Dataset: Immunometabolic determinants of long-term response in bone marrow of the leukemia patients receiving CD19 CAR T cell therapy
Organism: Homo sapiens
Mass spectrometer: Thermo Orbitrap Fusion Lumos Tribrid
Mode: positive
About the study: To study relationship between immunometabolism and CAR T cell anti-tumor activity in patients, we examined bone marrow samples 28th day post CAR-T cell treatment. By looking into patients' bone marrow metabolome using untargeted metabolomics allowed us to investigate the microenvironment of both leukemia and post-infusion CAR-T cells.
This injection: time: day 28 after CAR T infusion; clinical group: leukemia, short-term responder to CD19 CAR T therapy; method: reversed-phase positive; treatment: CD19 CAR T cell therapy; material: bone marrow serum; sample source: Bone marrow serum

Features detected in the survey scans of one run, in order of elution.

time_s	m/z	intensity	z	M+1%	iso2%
453	1047.5034	4.2e7	3	160	-
453	1178.1900	4.1e7	1	50	-
453	1047.3915	3.5e7	3	180	-
453	1346.7876	3.0e7	-	-	-
453	1346.9308	2.8e7	-	-	-
453	1346.6438	2.6e7	1	10	-
453	1347.0735	2.2e7	-	-	-
453	1169.8117	2.1e7	-	-	-
453	1169.6866	2.0e7	-	-	-
453	1048.2826	2.0e7	-	-	-
453	1346.5003	1.9e7	1	50	-
453	1096.5368	1.8e7	-	-	-
453	1347.2168	1.7e7	-	-	-
453	1096.4116	1.5e7	-	-	-
453	942.9532	1.5e7	-	-	-
453	1346.3567	1.5e7	1	86	-
453	1169.5601	1.4e7	-	-	-
453	1169.4358	1.4e7	2	84	-
453	1178.0645	1.3e7	-	-	-
453	1096.2859	1.3e7	2	99	-
453	974.5886	1.2e7	-	-	-
453	1253.1833	1.2e7	-	-	-
453	178.2877	1.2e7	-	-	-
453	1047.2811	1.1e7	-	-	-
453	943.2554	1.1e7	-	-	-
453	1039.7217	1.0e7	3	104	-
453	1170.0623	1.0e7	-	-	-
453	974.9233	9.9e6	-	-	-
453	1096.9117	9.9e6	-	-	-
453	1253.0408	9.8e6	-	-	-
453	1039.6101	9.0e6	3	149	-
453	1252.8969	8.7e6	-	-	-
453	1253.3268	8.7e6	-	-	-
453	943.1546	8.7e6	-	-	-
453	1169.3112	7.8e6	1	73	-
453	942.8538	7.3e6	2	88	-
453	974.4776	7.2e6	3	158	-
453	1096.6621	1.4e7	-	-	-
453	1206.5738	1.1e7	-	-	-
453	943.0542	1.1e7	-	-	-
453	972.2639	9.2e6	-	-	-
453	1072.0645	8.2e6	3	100	-
453	971.9635	8.0e6	-	-	-
453	972.1635	7.6e6	-	-	-
454	1214.9517	9.8e7	-	-	-
454	1215.0766	9.1e7	-	-	-
454	1214.8261	8.9e7	1	8	-
454	1215.3273	6.0e7	-	-	-
454	1214.7009	5.8e7	2	125	-
454	1215.4523	4.0e7	-	-	-
454	1206.1974	2.9e7	-	-	-
454	1214.5754	2.8e7	1	84	-
454	1079.9579	2.6e7	3	137	-
454	1206.0720	2.5e7	-	-	-
454	1388.3716	2.5e7	-	-	-
454	1388.5155	2.4e7	-	-	-
454	1079.8469	2.3e7	3	144	-
454	1388.2282	2.2e7	1	21	-
454	1388.6581	2.1e7	-	-	-
454	1205.9472	2.1e7	-	-	-
454	1205.8210	1.7e7	2	112	-
454	1388.0846	1.7e7	1	36	-
454	1214.4495	1.6e7	-	-	-
454	1388.8007	1.6e7	-	-	-
454	1079.7364	1.5e7	3	286	-
454	1206.4486	1.3e7	-	-	-
454	178.2904	9.9e6	-	-	-
454	1205.6970	8.8e6	-	-	-
454	1378.2226	7.6e6	-	-	-
456	333.1447	7.5e6	-	-	-
466	1274.3491	1.0e8	1	12	2
466	1115.4318	7.1e7	-	-	-
466	1274.0632	4.6e7	1	78	-
466	1486.2367	8.4e6	3	139	-
466	1274.4919	1.0e8	1	6	2
466	1274.6352	9.5e7	1	4	2
466	1274.7779	7.6e7	-	-	-
466	1274.2059	7.4e7	1	30	-
466	1115.3066	6.9e7	1	3	2
466	1115.1815	6.8e7	1	5	-
466	1115.0565	5.8e7	2	105	-
466	1274.9212	5.5e7	-	-	-
466	1115.6821	4.3e7	-	-	-
466	1114.9312	3.3e7	1	49	-
466	1115.8074	2.4e7	-	-	-
466	1273.9193	1.7e7	-	-	-
466	1114.8059	1.5e7	-	-	-
468	1172.8728	1.4e7	-	-	-
468	1173.0152	1.3e7	-	-	-
468	1173.1597	1.3e7	-	-	-
468	1172.7298	1.1e7	-	-	-
468	1173.3011	9.8e6	-	-	-
468	1026.3893	7.6e6	-	-	-
470	1104.3151	1.1e7	-	-	-
470	1104.1898	1.0e7	-	-	-
470	1104.4401	8.9e6	-	-	-
470	981.6142	8.8e6	-	-	-
470	1104.0643	8.0e6	2	103	-
471	400.0775	2.5e7	-	-	-
471	585.2711	3.2e7	1	34	-
